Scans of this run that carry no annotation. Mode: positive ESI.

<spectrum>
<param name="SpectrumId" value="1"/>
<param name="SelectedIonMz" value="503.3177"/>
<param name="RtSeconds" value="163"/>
<mz_array>501.7644 501.2657 501.1441 485.2009 411.1839 392.0993 383.1915 355.1665 348.9533 345.2029 339.1416 316.1033 285.0977 258.0726 255.0754 251.1242 240.1271 219.1387 207.0943 203.0605 191.0943 187.1454 185.0259 178.1131 177.1134 175.0984 144.0770 133.0890 124.0817 103.0405 90.0641 89.0619 87.0457 86.0981 73.0295 70.0647</mz_array>
<intensity_array>0.12 0.28 0.05 0.05 0.06 0.05 0.06 0.05 0.06 0.05 0.06 0.06 0.05 0.06 0.05 0.05 0.12 0.10 0.06 0.07 0.05 0.06 0.07 0.06 0.30 0.08 0.05 0.62 0.06 0.13 0.07 1.00 0.23 0.07 0.10 0.05</intensity_array>
</spectrum>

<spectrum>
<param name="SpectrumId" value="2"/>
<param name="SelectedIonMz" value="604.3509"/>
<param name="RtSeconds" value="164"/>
<mz_array>602.3040 601.8440 601.3352 601.2738 593.2297 592.7740 591.3654 559.2179 547.3422 520.9023 495.6873 354.1433 352.3290 332.1041 309.1987 279.1509 265.1701 221.1417 219.1279 210.1178 207.0932 199.1262 188.1042 177.1147 175.1021 166.0919 144.0789 134.0960 133.0887 131.0731 124.0834 103.0410 102.0697 89.0609 87.0463 72.0835</mz_array>
<intensity_array>0.05 0.07 0.15 0.08 0.04 0.05 0.40 0.05 0.04 0.05 0.04 0.04 0.04 0.04 0.07 0.05 0.13 0.26 0.04 0.11 0.04 0.07 0.10 0.64 0.07 0.22 0.26 0.05 1.00 0.12 0.11 0.05 0.06 0.48 0.07 0.05</intensity_array>
</spectrum>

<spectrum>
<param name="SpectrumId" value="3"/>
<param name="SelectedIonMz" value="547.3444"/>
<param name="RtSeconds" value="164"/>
<mz_array>545.8004 545.2922 516.2871 481.2636 427.1940 423.0999 419.2360 400.1173 399.1768 395.1605 368.1537 341.2363 328.1654 316.0610 314.6659 299.1153 289.1639 247.0804 243.1368 229.1187 226.1335 223.0208 221.1420 204.0975 201.1246 181.0970 177.1129 144.0809 133.0890 131.0729 129.1079 103.0428 89.0615 87.0489 86.0972 84.0448</mz_array>
<intensity_array>0.18 0.51 0.06 0.11 0.05 0.08 0.06 0.05 0.07 0.05 0.07 0.05 0.07 0.06 0.05 0.05 0.07 0.08 0.07 0.06 0.07 0.06 0.12 0.07 0.07 0.05 0.30 0.06 1.00 0.12 0.07 0.13 0.91 0.06 0.11 0.07</intensity_array>
</spectrum>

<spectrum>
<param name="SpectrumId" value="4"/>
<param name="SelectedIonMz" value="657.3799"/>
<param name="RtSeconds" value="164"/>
<mz_array>657.3727 655.8659 655.3589 655.2774 638.3810 626.3417 559.4343 497.1986 489.6525 454.1104 453.2048 438.1207 430.2120 381.1157 368.1446 325.1712 324.0970 312.1462 299.1175 287.1304 277.1013 272.1676 229.0843 210.1260 177.1166 166.0956 144.0776 143.0703 136.0771 135.0958 133.0873 126.0569 110.0720 89.0619 86.0993 70.0696</mz_array>
<intensity_array>1.00 0.02 0.11 0.01 0.01 0.01 0.01 0.01 0.01 0.01 0.01 0.01 0.01 0.01 0.01 0.01 0.01 0.01 0.01 0.01 0.01 0.01 0.01 0.01 0.02 0.01 0.02 0.01 0.01 0.01 0.03 0.01 0.01 0.03 0.02 0.01</intensity_array>
</spectrum>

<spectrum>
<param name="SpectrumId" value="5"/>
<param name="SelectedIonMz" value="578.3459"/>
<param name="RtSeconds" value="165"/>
<mz_array>575.8000 575.3105 541.3177 475.2509 451.2455 437.1926 411.1523 404.1370 381.1510 353.1665 344.0840 339.0953 240.1453 239.1252 237.0963 221.1489 219.1249 197.1012 191.0956 177.1140 155.1001 147.0673 144.0816 136.0769 134.0896 133.0876 130.0504 124.0818 110.0739 103.0390 102.0709 90.0637 89.0615 87.0447 86.0987 80.0561</mz_array>
<intensity_array>0.10 0.13 0.09 0.12 0.11 0.11 0.12 0.10 0.11 0.11 0.10 0.10 0.10 0.11 0.11 0.13 0.17 0.09 0.11 0.75 0.12 0.33 0.34 0.10 0.12 1.00 0.10 0.24 0.14 0.35 0.14 0.14 0.99 0.21 0.24 0.20</intensity_array>
</spectrum>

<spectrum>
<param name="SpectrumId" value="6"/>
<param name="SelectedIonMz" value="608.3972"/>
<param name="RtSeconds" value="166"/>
<mz_array>608.3942 606.2916 605.8544 605.3430 605.2780 604.8419 592.3707 591.3615 578.6567 512.2903 498.2589 498.2209 491.1012 409.2079 332.0812 330.1666 322.1936 309.2058 306.9284 279.0831 268.0965 229.0981 221.1425 211.1069 191.0952 177.1150 175.1022 144.0768 135.0952 134.0905 133.0877 117.0891 103.0421 90.0622 89.0612 87.0442</mz_array>
<intensity_array>0.07 0.06 0.05 0.10 0.06 0.25 0.03 0.09 0.04 0.03 0.03 0.03 0.04 0.04 0.04 0.04 0.03 0.03 0.03 0.04 0.04 0.04 0.06 0.05 0.04 0.23 0.05 0.03 0.04 0.12 1.00 0.04 0.07 0.06 0.62 0.07</intensity_array>
</spectrum>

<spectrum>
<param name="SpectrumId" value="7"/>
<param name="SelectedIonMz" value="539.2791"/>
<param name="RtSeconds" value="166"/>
<mz_array>539.2733 524.2864 523.2783 522.2009 495.2587 481.2699 454.7010 451.2303 397.1803 381.1394 363.1584 321.0900 319.1439 302.1379 277.0993 275.1097 266.1182 263.1291 261.1373 235.1477 230.0735 211.1481 189.0928 178.1191 177.1167 151.1069 138.0586 133.0885 124.0882 120.0829 103.0404 102.0686 89.0620 86.0970 80.0554 73.0288</mz_array>
<intensity_array>1.00 0.01 0.09 0.01 0.01 0.03 0.01 0.01 0.01 0.01 0.01 0.01 0.01 0.01 0.01 0.01 0.01 0.01 0.01 0.01 0.01 0.01 0.01 0.01 0.01 0.01 0.01 0.06 0.01 0.01 0.01 0.02 0.03 0.02 0.01 0.01</intensity_array>
</spectrum>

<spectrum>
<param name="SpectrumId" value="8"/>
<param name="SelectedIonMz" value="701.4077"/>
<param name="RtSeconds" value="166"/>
<mz_array>701.3995 699.8825 699.3787 699.3242 667.2850 666.7720 637.3286 614.3573 553.1891 532.6145 525.2807 483.1438 455.1205 427.1425 421.1232 419.7424 402.2069 383.1867 354.1277 321.1660 303.1207 283.1863 228.1032 203.1158 198.0146 195.0814 181.1052 177.1155 138.0605 133.0881 89.0597</mz_array>
<intensity_array>1.00 0.07 0.10 0.06 0.02 0.02 0.02 0.02 0.02 0.02 0.02 0.03 0.02 0.03 0.02 0.02 0.02 0.02 0.02 0.02 0.02 0.02 0.02 0.02 0.02 0.02 0.03 0.05 0.02 0.08 0.04</intensity_array>
</spectrum>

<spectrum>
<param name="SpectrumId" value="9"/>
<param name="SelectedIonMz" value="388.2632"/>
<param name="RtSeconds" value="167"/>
<mz_array>308.0850 271.1267 261.1307 261.1049 219.0763 217.9902 207.1063 202.9963 201.0936 201.0671 184.9917 183.0842 182.9919 177.1121 174.9581 145.0662 145.0201 136.0790 134.0946 133.0883 129.1034 89.0610 87.0465 84.0834 83.0909 58.9630</mz_array>
<intensity_array>0.07 0.06 0.06 0.07 0.06 0.06 0.05 0.08 0.06 0.05 0.06 0.05 0.05 0.15 0.07 0.06 0.12 0.12 0.09 0.55 0.05 1.00 0.06 0.13 0.05 0.05</intensity_array>
</spectrum>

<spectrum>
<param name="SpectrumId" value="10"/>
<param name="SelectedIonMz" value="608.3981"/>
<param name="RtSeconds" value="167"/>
<mz_array>608.3940 606.3529 606.3156 606.0079 605.8523 605.3488 604.8463 591.3613 467.1062 403.1499 394.1784 383.1048 371.1089 369.1819 319.1609 266.0818 265.1698 221.1432 212.1071 201.1327 198.0402 197.1347 178.1177 177.1158 152.0605 150.1052 144.0799 135.0979 133.0879 131.0721 124.0830 117.0952 103.0419 89.0614 87.0445 70.0664</mz_array>
<intensity_array>0.05 0.05 0.05 0.03 0.04 0.12 0.17 0.08 0.03 0.03 0.03 0.03 0.03 0.04 0.04 0.03 0.07 0.05 0.03 0.03 0.03 0.03 0.05 0.36 0.04 0.04 0.05 0.03 1.00 0.08 0.05 0.05 0.08 0.72 0.07 0.04</intensity_array>
</spectrum>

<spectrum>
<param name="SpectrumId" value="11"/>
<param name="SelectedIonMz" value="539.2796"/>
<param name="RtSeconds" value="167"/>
<mz_array>539.2734 537.2533 523.2770 495.2435 482.2671 481.2652 438.1189 419.2275 407.1955 393.2222 373.0295 363.1616 338.1592 333.1409 328.2278 324.1105 319.1454 307.0859 227.1057 222.1520 215.1394 177.1106 169.0972 166.0927 136.0812 133.0867 124.0835 111.0431 110.0744 103.0409 102.0687 89.0624 87.0450 86.0988 84.0452 73.0269</mz_array>
<intensity_array>1.00 0.01 0.07 0.02 0.01 0.04 0.01 0.01 0.01 0.01 0.01 0.02 0.01 0.01 0.01 0.01 0.01 0.01 0.02 0.01 0.01 0.01 0.01 0.01 0.01 0.04 0.03 0.01 0.01 0.03 0.02 0.08 0.04 0.01 0.01 0.01</intensity_array>
</spectrum>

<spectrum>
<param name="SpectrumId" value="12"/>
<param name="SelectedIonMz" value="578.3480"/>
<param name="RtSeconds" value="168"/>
<mz_array>451.2436 411.2036 407.2067 378.1326 327.2031 307.0376 305.1107 277.1236 270.1046 261.1363 253.0752 221.1381 217.1310 197.1320 188.1084 183.1158 177.1205 175.0999 166.0892 158.0624 144.0797 133.0881 131.0720 129.1054 124.0822 120.0514 116.0726 110.0738 103.0396 102.0696 101.0714 98.1094 89.0607 87.0451 80.0569 72.0852</mz_array>
<intensity_array>0.13 0.11 0.10 0.15 0.11 0.11 0.12 0.15 0.10 0.12 0.11 0.11 0.15 0.13 0.14 0.27 0.22 0.11 0.10 0.16 0.15 1.00 0.17 0.15 0.17 0.10 0.13 0.20 0.47 0.23 0.14 0.10 0.88 0.38 0.15 0.10</intensity_array>
</spectrum>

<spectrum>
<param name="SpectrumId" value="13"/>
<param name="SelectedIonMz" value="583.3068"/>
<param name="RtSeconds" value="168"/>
<mz_array>583.2995 581.2814 568.3094 567.3003 558.0281 541.2527 525.2929 519.2012 499.1998 427.2095 402.7245 368.1289 363.1649 303.1015 251.1295 226.1596 200.1405 197.1373 187.1124 182.0317 177.1138 175.1033 163.9841 144.0808 134.0927 133.0883 131.0752 129.1038 129.0574 103.0418 102.0566 89.0635 87.0436 86.0990 84.0463 72.0828</mz_array>
<intensity_array>1.00 0.04 0.01 0.05 0.01 0.01 0.02 0.01 0.01 0.01 0.01 0.01 0.01 0.01 0.01 0.01 0.01 0.01 0.02 0.01 0.02 0.01 0.01 0.02 0.02 0.07 0.01 0.02 0.01 0.03 0.01 0.08 0.02 0.01 0.01 0.01</intensity_array>
</spectrum>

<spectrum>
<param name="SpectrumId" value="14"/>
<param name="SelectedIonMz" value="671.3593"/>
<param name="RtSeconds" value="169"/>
<mz_array>671.3510 669.3677 669.3251 655.3678 655.3102 639.8466 620.2554 617.7825 575.6962 565.2112 510.6786 502.2863 328.1169 313.1518 303.1687 240.9532 221.1436 217.1100 188.1097 177.1149 166.0910 152.0754 133.0875 124.0828 107.0731 89.0630 87.0455 84.0843</mz_array>
<intensity_array>1.00 0.03 0.03 0.03 0.03 0.02 0.04 0.02 0.02 0.02 0.02 0.02 0.03 0.03 0.02 0.02 0.03 0.02 0.03 0.05 0.03 0.04 0.14 0.03 0.02 0.05 0.06 0.03</intensity_array>
</spectrum>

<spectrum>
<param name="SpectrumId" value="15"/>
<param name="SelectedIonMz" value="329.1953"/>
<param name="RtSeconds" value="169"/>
<mz_array>329.1992 327.1349 307.2174 289.2048 240.1202 239.1126 225.1184 224.1194 223.1229 221.1061 206.1108 205.1101 187.1133 181.0542 177.1135 173.0899 172.0141 171.0165 165.0930 163.1161 155.0232 153.0052 139.0252 138.0134 137.0616 137.0112 133.0888 123.0159 122.0155 121.0155 89.0616 84.0829</mz_array>
<intensity_array>0.06 0.04 0.04 0.03 0.04 0.03 0.02 0.03 0.13 0.10 0.05 0.16 0.02 0.02 0.02 0.03 0.02 0.16 0.04 0.02 0.05 0.23 0.02 0.05 0.03 0.53 0.03 0.03 0.12 1.00 0.04 0.03</intensity_array>
</spectrum>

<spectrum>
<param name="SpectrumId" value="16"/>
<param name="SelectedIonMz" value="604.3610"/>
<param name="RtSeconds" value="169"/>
<mz_array>602.2922 602.0089 601.3203 591.3649 493.1586 425.1758 397.2505 376.7046 372.1625 357.1298 353.2158 309.1902 301.9445 265.1694 242.1579 239.1529 232.1367 221.1423 210.1196 209.1080 191.0935 188.1044 177.1154 177.0482 175.1000 166.0932 155.1019 144.0686 133.0882 131.0727 124.0846 103.0391 90.0603 89.0611 87.0458 73.0693</mz_array>
<intensity_array>0.08 0.05 0.12 0.41 0.05 0.06 0.06 0.04 0.04 0.04 0.04 0.04 0.04 0.08 0.04 0.05 0.07 0.24 0.09 0.04 0.04 0.13 0.70 0.05 0.12 0.04 0.14 0.04 1.00 0.08 0.05 0.09 0.04 0.45 0.04 0.05</intensity_array>
</spectrum>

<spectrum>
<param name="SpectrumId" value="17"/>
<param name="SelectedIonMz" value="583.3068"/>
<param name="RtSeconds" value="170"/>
<mz_array>583.3008 581.2726 568.3027 567.3030 541.2522 525.3012 507.2716 504.2377 486.1754 471.2740 417.1915 407.1954 377.1828 349.1891 319.1505 308.2027 297.1237 295.1488 280.1473 277.1029 241.1642 232.1349 221.1400 186.1296 177.1146 169.1023 166.0928 146.0947 138.0603 133.0896 124.0826 117.1015 102.0695 89.0612 86.0990 70.0669</mz_array>
<intensity_array>1.00 0.02 0.01 0.05 0.01 0.01 0.01 0.01 0.01 0.01 0.01 0.01 0.01 0.01 0.01 0.01 0.01 0.01 0.01 0.01 0.01 0.01 0.01 0.01 0.02 0.01 0.02 0.01 0.01 0.08 0.02 0.01 0.03 0.04 0.02 0.01</intensity_array>
</spectrum>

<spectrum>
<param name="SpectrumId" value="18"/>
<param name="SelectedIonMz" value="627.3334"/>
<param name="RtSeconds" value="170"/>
<mz_array>627.3271 625.4393 625.3668 625.3177 625.2426 625.0354 624.2859 624.0395 611.3285 594.3470 548.2349 529.7626 526.2632 510.2925 493.2088 453.2115 442.2000 423.6940 411.1787 287.1755 283.1825 253.1117 235.1185 221.1445 213.1325 177.1135 166.0885 155.1021 146.0987 133.0886 129.1052 110.0727 89.0606 87.0471 84.0822 73.0282</mz_array>
<intensity_array>1.00 0.01 0.02 0.04 0.02 0.06 0.01 0.13 0.03 0.01 0.01 0.01 0.01 0.02 0.01 0.01 0.01 0.01 0.01 0.01 0.02 0.01 0.01 0.01 0.01 0.03 0.01 0.01 0.02 0.05 0.01 0.01 0.04 0.02 0.02 0.02</intensity_array>
</spectrum>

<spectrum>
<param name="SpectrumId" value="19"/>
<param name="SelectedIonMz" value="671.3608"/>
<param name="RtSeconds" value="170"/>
<mz_array>671.3550 669.3429 668.3668 668.3035 656.3834 655.3625 612.1225 600.3868 581.3066 579.1755 577.3023 551.3137 544.2174 536.4933 529.2310 523.2244 505.2122 468.2278 431.1593 349.1997 328.0705 253.1324 226.1205 221.1425 217.1113 212.1104 195.0893 177.1153 175.1013 166.0948 144.0779 133.0886 103.0413 102.0561 89.0618 87.0576</mz_array>
<intensity_array>1.00 0.04 0.02 0.03 0.03 0.03 0.02 0.02 0.02 0.02 0.02 0.02 0.02 0.02 0.02 0.02 0.02 0.02 0.02 0.02 0.02 0.02 0.02 0.02 0.02 0.02 0.02 0.06 0.02 0.02 0.03 0.07 0.03 0.02 0.03 0.02</intensity_array>
</spectrum>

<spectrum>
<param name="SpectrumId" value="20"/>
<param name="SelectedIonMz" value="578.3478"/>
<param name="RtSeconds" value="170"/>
<mz_array>527.1893 495.7143 489.2710 483.2708 318.1299 296.0910 296.0534 295.1502 285.1239 252.1329 247.1064 235.1194 233.0723 228.1395 221.1413 209.1019 200.1159 197.1702 177.1168 175.0978 166.0950 147.0628 144.0812 136.0775 134.0936 134.0451 133.0890 131.0733 129.1043 124.0808 121.0886 103.0784 103.0411 89.0614 86.0970 84.0821</mz_array>
<intensity_array>0.10 0.13 0.14 0.14 0.10 0.10 0.09 0.10 0.11 0.13 0.13 0.15 0.12 0.11 0.10 0.10 0.12 0.12 0.50 0.16 0.14 0.21 0.36 0.14 0.11 0.10 0.71 0.30 0.16 0.12 0.11 0.11 0.52 1.00 0.31 0.23</intensity_array>
</spectrum>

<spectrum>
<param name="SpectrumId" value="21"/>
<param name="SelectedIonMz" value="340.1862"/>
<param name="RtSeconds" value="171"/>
<mz_array>338.1745 337.6800 328.1221 323.1832 323.1315 321.1709 320.1545 281.0734 280.1146 235.0245 227.0198 225.0767 202.1101 200.1048 193.1284 193.0970 191.0942 182.0941 177.1134 165.0932 159.0789 158.0678 154.0610 146.0517 145.1094 145.0542 143.0960 140.0440 139.0767 137.0597 133.0923 113.0621 107.0010 99.0788 95.0508 86.1000</mz_array>
<intensity_array>0.39 0.39 0.46 0.71 0.43 1.00 0.35 0.37 0.36 0.41 0.49 0.35 0.43 0.77 0.49 0.41 0.35 0.50 0.40 0.97 0.44 0.34 0.40 0.34 0.39 0.38 0.99 0.75 0.47 0.35 0.34 0.39 0.40 0.34 0.38 0.43</intensity_array>
</spectrum>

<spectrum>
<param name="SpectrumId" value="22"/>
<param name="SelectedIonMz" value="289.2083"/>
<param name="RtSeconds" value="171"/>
<mz_array>202.1114 173.0176 172.0150 171.0172 156.9999 155.0224 154.0062 153.0063 145.0519 139.0271 139.0071 138.9910 138.0105 137.0109 123.0130 122.9949 122.0144 121.0156 119.9992 118.9999 115.0565 114.9529 105.9851 104.9839 91.0572 84.9619 84.0812 79.0560 77.0054 76.0302 75.0269</mz_array>
<intensity_array>0.02 0.02 0.05 0.22 0.06 0.17 0.08 0.38 0.03 0.03 0.05 0.08 0.11 0.88 0.06 0.19 0.14 1.00 0.06 0.51 0.02 0.05 0.02 0.23 0.03 0.02 0.03 0.03 0.02 0.02 0.17</intensity_array>
</spectrum>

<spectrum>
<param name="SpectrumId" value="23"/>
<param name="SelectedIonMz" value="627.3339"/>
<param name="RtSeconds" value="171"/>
<mz_array>627.3265 625.3311 625.2734 625.0427 624.0439 623.0350 611.3362 608.2758 586.2740 542.0099 507.2339 463.1828 447.1625 433.2172 416.9831 401.2117 329.1936 325.1850 299.1856 297.1704 244.1279 229.1167 177.1166 175.1000 171.1213 169.0988 166.0928 144.0773 133.0875 129.1054 124.0815 120.0820 102.0693 99.0463 89.0607 73.0304</mz_array>
<intensity_array>1.00 0.03 0.02 0.03 0.15 0.02 0.04 0.01 0.01 0.03 0.01 0.01 0.01 0.01 0.02 0.01 0.02 0.01 0.01 0.02 0.03 0.01 0.01 0.01 0.01 0.02 0.01 0.03 0.03 0.02 0.01 0.02 0.01 0.01 0.04 0.01</intensity_array>
</spectrum>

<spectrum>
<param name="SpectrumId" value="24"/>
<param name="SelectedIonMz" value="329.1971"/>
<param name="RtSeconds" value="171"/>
<mz_array>329.1961 327.1286 307.2179 289.2014 259.1334 243.1079 239.1169 227.0423 225.1186 224.1230 223.1246 223.0758 221.1055 219.0712 206.1136 205.1111 200.1010 172.0159 171.0157 167.0410 155.0217 153.0926 153.0065 152.0688 139.0226 137.0112 133.1008 133.0874 123.0846 122.0159 121.1055 121.0163 120.0813 109.0668 89.0623 84.0819</mz_array>
<intensity_array>0.05 0.07 0.08 0.05 0.04 0.05 0.14 0.03 0.04 0.06 0.19 0.05 0.11 0.04 0.06 0.23 0.08 0.03 0.12 0.04 0.13 0.03 0.38 0.03 0.04 0.70 0.04 0.03 0.04 0.15 0.03 1.00 0.04 0.06 0.04 0.04</intensity_array>
</spectrum>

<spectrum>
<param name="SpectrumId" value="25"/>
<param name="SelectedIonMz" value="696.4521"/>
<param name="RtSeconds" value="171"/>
<mz_array>696.4435 694.2523 693.8976 693.3967 693.2877 692.8983 680.4160 679.4299 645.2572 619.3112 539.1992 524.7088 521.2978 455.0844 453.2094 441.3647 419.1678 381.2439 372.1814 371.1409 365.1817 316.1867 309.2016 245.1010 226.1225 210.1201 190.0586 177.1159 155.1008 133.0877 131.0718 103.0378 89.0615 87.0457 86.0997 67.0148</mz_array>
<intensity_array>0.13 0.08 0.12 0.27 0.09 0.36 0.11 0.29 0.14 0.09 0.12 0.09 0.09 0.09 0.10 0.08 0.08 0.10 0.08 0.14 0.09 0.09 0.16 0.10 0.16 0.09 0.10 0.43 0.12 1.00 0.15 0.09 0.56 0.10 0.12 0.09</intensity_array>
</spectrum>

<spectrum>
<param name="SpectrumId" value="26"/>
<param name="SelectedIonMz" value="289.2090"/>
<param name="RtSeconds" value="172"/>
<mz_array>201.0662 173.0176 171.0159 157.0006 155.0216 154.0073 153.0064 150.9754 145.0513 139.0096 138.9917 138.0104 137.0104 132.9648 123.9960 122.9951 122.0146 121.0158 120.0003 118.9997 114.9526 104.9841 93.0706 84.9606 75.0285</mz_array>
<intensity_array>0.03 0.02 0.26 0.04 0.17 0.06 0.39 0.02 0.02 0.05 0.06 0.14 0.87 0.04 0.03 0.19 0.08 1.00 0.09 0.39 0.03 0.30 0.02 0.03 0.12</intensity_array>
</spectrum>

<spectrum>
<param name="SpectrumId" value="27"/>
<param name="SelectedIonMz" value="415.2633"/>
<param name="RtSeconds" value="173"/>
<mz_array>413.1876 358.1673 341.0420 339.1774 339.1479 297.0987 285.2076 263.0422 252.1119 250.9220 225.0696 217.1279 216.1259 213.0751 189.0488 177.1176 173.0873 159.0660 151.0677 145.0505 145.0188 133.0880 126.0560 123.1190 120.0846 115.0411 101.0236 99.0462 95.0883 89.0612 86.0976 84.0804 83.0874 81.0719 74.0256 70.0690</mz_array>
<intensity_array>0.10 0.05 0.05 0.05 0.05 0.05 0.06 0.06 0.06 0.06 0.06 0.06 1.00 0.07 0.06 0.05 0.06 0.24 0.06 0.06 0.08 0.12 0.06 0.20 0.07 0.12 0.06 0.09 0.07 0.35 0.15 0.08 0.06 0.09 0.05 0.07</intensity_array>
</spectrum>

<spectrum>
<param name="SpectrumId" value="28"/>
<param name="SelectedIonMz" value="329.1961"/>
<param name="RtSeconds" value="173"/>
<mz_array>327.1630 309.2209 293.1628 267.0488 239.1185 237.0813 227.0664 225.0884 224.1159 223.1229 222.1138 221.1056 206.1094 205.1128 202.9611 193.1309 177.1136 171.0156 166.0609 163.1160 155.0184 154.0023 153.0061 151.1126 138.0151 137.0625 137.0103 136.0812 133.0886 127.0895 123.0148 122.0148 121.0161 91.0562 89.0601 72.0824</mz_array>
<intensity_array>0.05 0.07 0.04 0.04 0.12 0.04 0.04 0.04 0.06 0.10 0.04 0.15 0.04 0.17 0.04 0.06 0.04 0.15 0.05 0.05 0.06 0.06 0.18 0.05 0.05 0.05 0.65 0.05 0.08 0.04 0.04 0.08 1.00 0.04 0.10 0.05</intensity_array>
</spectrum>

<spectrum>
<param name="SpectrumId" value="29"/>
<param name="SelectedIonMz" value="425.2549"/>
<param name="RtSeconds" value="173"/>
<mz_array>423.2214 423.1918 422.3312 409.2026 407.1922 331.1838 281.0515 264.1424 264.0771 263.1450 263.0797 263.0420 245.1328 235.1311 220.1075 216.1414 201.1017 200.1027 199.1211 191.0965 183.1527 183.1162 182.1398 182.0900 173.0855 171.0756 149.0466 138.0347 133.0883 129.1053 120.0822 102.0542 89.0587 86.0973 84.0810 72.0818</mz_array>
<intensity_array>0.70 0.89 0.14 0.12 0.16 0.15 0.16 0.17 0.13 0.48 0.23 0.22 0.15 0.14 0.14 0.14 0.19 1.00 0.14 0.38 0.15 0.16 0.13 0.26 0.20 0.13 0.13 0.12 0.28 0.15 0.13 0.12 0.20 0.49 0.17 0.29</intensity_array>
</spectrum>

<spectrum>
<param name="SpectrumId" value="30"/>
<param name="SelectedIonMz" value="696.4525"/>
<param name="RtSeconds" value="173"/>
<mz_array>696.4520 694.3442 693.8926 693.4146 693.3335 692.8981 692.3775 680.4160 679.4147 657.3253 562.7825 468.7220 422.6681 408.2056 398.2508 371.1284 309.1994 283.1344 271.1592 268.1689 245.1585 221.1381 199.1129 183.0798 177.1130 173.0986 135.0927 134.0909 134.0467 133.0873 131.0692 129.1042 123.1183 120.0845 89.0615 87.0470</mz_array>
<intensity_array>0.12 0.14 0.30 0.23 0.16 0.66 0.15 0.13 0.33 0.13 0.12 0.12 0.12 0.12 0.12 0.16 0.13 0.12 0.14 0.17 0.15 0.18 0.22 0.22 0.57 0.15 0.15 0.17 0.14 0.91 0.16 0.17 0.13 0.16 1.00 0.24</intensity_array>
</spectrum>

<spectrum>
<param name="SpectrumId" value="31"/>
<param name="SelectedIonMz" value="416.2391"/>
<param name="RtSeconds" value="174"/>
<mz_array>413.2141 395.1738 349.2062 346.7980 277.1078 276.1049 273.0423 255.1629 222.9264 217.1302 216.1261 207.0484 202.1112 190.9327 189.0431 177.1149 162.0781 159.0684 145.0523 139.0528 133.0875 129.1060 123.1195 121.0685 120.0818 116.0424 115.0414 110.0708 102.0932 99.0453 89.0612 86.0979 85.0644 84.0821 81.0717 67.0561</mz_array>
<intensity_array>0.05 0.04 0.07 0.05 0.05 0.04 0.04 0.05 0.05 0.08 0.69 0.05 1.00 0.07 0.04 0.04 0.05 0.36 0.42 0.05 0.07 0.08 0.35 0.04 0.06 0.04 0.10 0.05 0.21 0.18 0.18 0.07 0.04 0.09 0.14 0.06</intensity_array>
</spectrum>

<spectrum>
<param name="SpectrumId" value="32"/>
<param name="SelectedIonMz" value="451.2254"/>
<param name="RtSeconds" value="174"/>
<mz_array>451.2201 435.2201 394.2181 393.2124 366.1583 331.1694 325.1038 319.1421 303.0990 295.1034 290.1057 276.1159 275.1133 249.1166 243.1255 225.1105 219.0814 213.1039 213.0139 197.0128 194.9994 181.0991 180.9807 179.0001 166.0636 164.9888 157.1074 157.0590 136.0838 133.0884 120.0834 89.0609 86.0970 84.0469 73.0302 70.0653</mz_array>
<intensity_array>1.00 0.07 0.04 0.12 0.03 0.02 0.03 0.02 0.03 0.03 0.03 0.03 0.03 0.02 0.04 0.03 0.04 0.03 0.03 0.03 0.02 0.03 0.04 0.05 0.03 0.03 0.06 0.03 0.02 0.03 0.04 0.03 0.03 0.03 0.06 0.05</intensity_array>
</spectrum>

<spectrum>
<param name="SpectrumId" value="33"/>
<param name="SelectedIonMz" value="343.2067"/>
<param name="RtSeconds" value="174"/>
<mz_array>341.1923 325.1662 324.2210 289.1823 264.1466 263.1449 255.0944 254.1413 243.1483 228.1234 209.1144 202.1087 201.1021 200.1022 192.0973 191.0956 182.0913 173.0868 167.0597 158.0545 150.0464 149.0496 145.0524 143.0954 141.0477 140.0439 131.0394 130.0326 125.0147 124.0056 123.1193 121.0166 116.0081 107.0028 105.9921 81.0718</mz_array>
<intensity_array>0.06 0.05 0.11 0.06 0.06 0.32 0.05 0.06 0.17 0.06 0.05 0.31 0.12 1.00 0.08 0.36 0.21 0.19 0.06 0.45 0.05 0.27 0.06 0.16 0.05 0.14 0.08 0.05 0.05 0.08 0.10 0.04 0.10 0.09 0.05 0.05</intensity_array>
</spectrum>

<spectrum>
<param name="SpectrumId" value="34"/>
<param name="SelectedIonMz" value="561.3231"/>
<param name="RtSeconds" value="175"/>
<mz_array>561.3171 559.7889 557.9818 547.3373 521.7236 516.2905 499.2134 480.0010 460.2606 450.6862 429.1797 421.1866 317.0936 273.1114 262.1290 235.0902 221.1407 219.1310 213.1309 177.1147 157.0980 155.1005 144.0781 136.0804 134.0916 133.0884 131.0721 130.0490 117.0896 116.0361 110.0740 103.0408 89.0611 87.0466 84.0467 73.0295</mz_array>
<intensity_array>0.07 0.05 0.06 0.11 0.04 0.05 0.04 0.04 0.04 0.04 0.04 0.04 0.06 0.04 0.05 0.04 0.08 0.04 0.05 0.49 0.05 0.04 0.05 0.06 0.11 1.00 0.04 0.05 0.05 0.04 0.06 0.15 0.72 0.25 0.08 0.05</intensity_array>
</spectrum>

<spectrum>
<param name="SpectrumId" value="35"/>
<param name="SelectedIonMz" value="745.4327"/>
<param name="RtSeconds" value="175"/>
<mz_array>745.4221 743.9048 743.4177 743.3363 741.4736 737.8679 699.3306 664.0384 658.3199 642.2535 599.2881 585.1603 577.3049 551.7551 470.2168 450.1808 429.0883 426.1862 422.6986 382.1407 356.1694 315.1494 226.1283 222.0976 221.1444 220.0405 204.0930 186.0815 177.1096 143.0733 133.0868</mz_array>
<intensity_array>1.00 0.11 0.07 0.05 0.04 0.05 0.03 0.03 0.03 0.04 0.05 0.04 0.03 0.03 0.03 0.04 0.03 0.03 0.03 0.03 0.03 0.03 0.04 0.03 0.05 0.04 0.04 0.04 0.03 0.03 0.08</intensity_array>
</spectrum>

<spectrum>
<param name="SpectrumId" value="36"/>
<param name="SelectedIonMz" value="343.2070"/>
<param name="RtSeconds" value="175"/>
<mz_array>343.2053 324.2195 272.1540 264.1451 263.1457 243.1494 230.1073 228.1274 203.1108 202.1107 201.1010 201.0663 200.1021 194.9418 193.0915 191.0969 184.0921 182.0915 173.0855 167.0588 160.0537 159.0529 158.0547 149.0502 145.0522 143.0942 140.0439 131.0391 124.0049 123.1177 116.0070 102.0952 88.9885 86.0980 84.0825 81.0730</mz_array>
<intensity_array>0.05 0.13 0.06 0.07 0.35 0.15 0.04 0.07 0.08 1.00 0.10 0.06 0.99 0.06 0.04 0.27 0.05 0.25 0.05 0.04 0.04 0.05 0.40 0.15 0.25 0.07 0.07 0.16 0.08 0.28 0.12 0.04 0.05 0.06 0.06 0.05</intensity_array>
</spectrum>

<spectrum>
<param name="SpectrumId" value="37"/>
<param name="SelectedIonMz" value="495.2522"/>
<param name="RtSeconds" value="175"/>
<mz_array>495.2466 493.2849 479.2507 453.1557 437.2393 435.1202 407.1969 382.1482 363.1678 349.6959 319.1428 313.1085 298.0505 296.1324 287.1437 277.1041 275.1155 273.1096 267.1479 233.0743 231.0870 181.1028 173.1326 171.0785 158.1108 147.0206 146.0965 144.0758 136.0794 133.0907 129.1028 109.0583 89.0619 86.0992 84.0819 73.0296</mz_array>
<intensity_array>1.00 0.01 0.08 0.02 0.03 0.01 0.03 0.01 0.02 0.01 0.03 0.01 0.02 0.01 0.02 0.02 0.02 0.02 0.01 0.02 0.03 0.02 0.03 0.02 0.02 0.01 0.02 0.02 0.01 0.02 0.04 0.02 0.04 0.02 0.02 0.02</intensity_array>
</spectrum>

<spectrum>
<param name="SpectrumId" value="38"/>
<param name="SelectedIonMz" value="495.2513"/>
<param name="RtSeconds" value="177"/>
<mz_array>495.2465 493.2579 480.2591 479.2598 471.1557 461.1663 453.1481 439.2438 438.2504 437.2406 390.1872 384.1095 361.2083 325.0779 319.2276 319.1405 299.1192 277.1379 258.0921 243.9610 239.1186 231.0918 229.1330 228.1666 211.1173 203.1017 177.1114 155.1153 144.0801 133.0883 129.1034 120.0829 89.0606 87.0465 86.0970 84.0820</mz_array>
<intensity_array>1.00 0.02 0.02 0.07 0.02 0.02 0.02 0.02 0.02 0.05 0.02 0.02 0.02 0.02 0.02 0.03 0.02 0.02 0.02 0.02 0.02 0.02 0.02 0.02 0.04 0.02 0.05 0.02 0.03 0.07 0.03 0.04 0.04 0.02 0.02 0.03</intensity_array>
</spectrum>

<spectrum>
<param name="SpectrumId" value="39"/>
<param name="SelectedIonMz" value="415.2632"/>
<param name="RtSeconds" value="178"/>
<mz_array>413.2352 413.1740 391.2018 317.0274 303.0464 301.0716 300.9511 288.2069 283.1400 277.0955 269.0824 268.9189 257.2717 251.0856 226.0987 225.1149 207.1036 202.1124 201.1271 191.0222 177.1111 173.1319 171.0457 151.0885 141.0696 139.0067 133.0888 120.0804 116.0727 98.0247 90.0652 89.0609 87.1065 87.0438 72.0834 70.0659</mz_array>
<intensity_array>0.12 0.14 0.07 0.06 0.08 0.08 0.06 0.05 0.09 0.06 0.06 0.06 0.06 0.06 0.08 0.06 0.09 0.07 0.05 0.07 0.21 0.06 0.06 0.06 0.08 0.07 0.55 0.07 0.08 0.06 0.12 1.00 0.06 0.12 0.07 0.13</intensity_array>
</spectrum>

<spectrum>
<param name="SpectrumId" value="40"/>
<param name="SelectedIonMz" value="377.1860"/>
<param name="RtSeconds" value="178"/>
<mz_array>377.1834 375.2366 362.1744 361.1667 332.1650 323.1165 251.0832 247.1151 233.0660 227.0652 226.9531 209.9360 208.9347 206.9375 201.0248 191.1023 190.9478 166.9501 154.9757 145.0221 140.9986 120.0824 110.0742 102.0583 86.0979</mz_array>
<intensity_array>1.00 0.03 0.03 0.12 0.03 0.03 0.05 0.04 0.04 0.04 0.04 0.04 0.03 0.03 0.03 0.04 0.03 0.03 0.03 0.05 0.03 0.03 0.04 0.03 0.04</intensity_array>
</spectrum>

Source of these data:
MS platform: maXis
Run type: blank
Title: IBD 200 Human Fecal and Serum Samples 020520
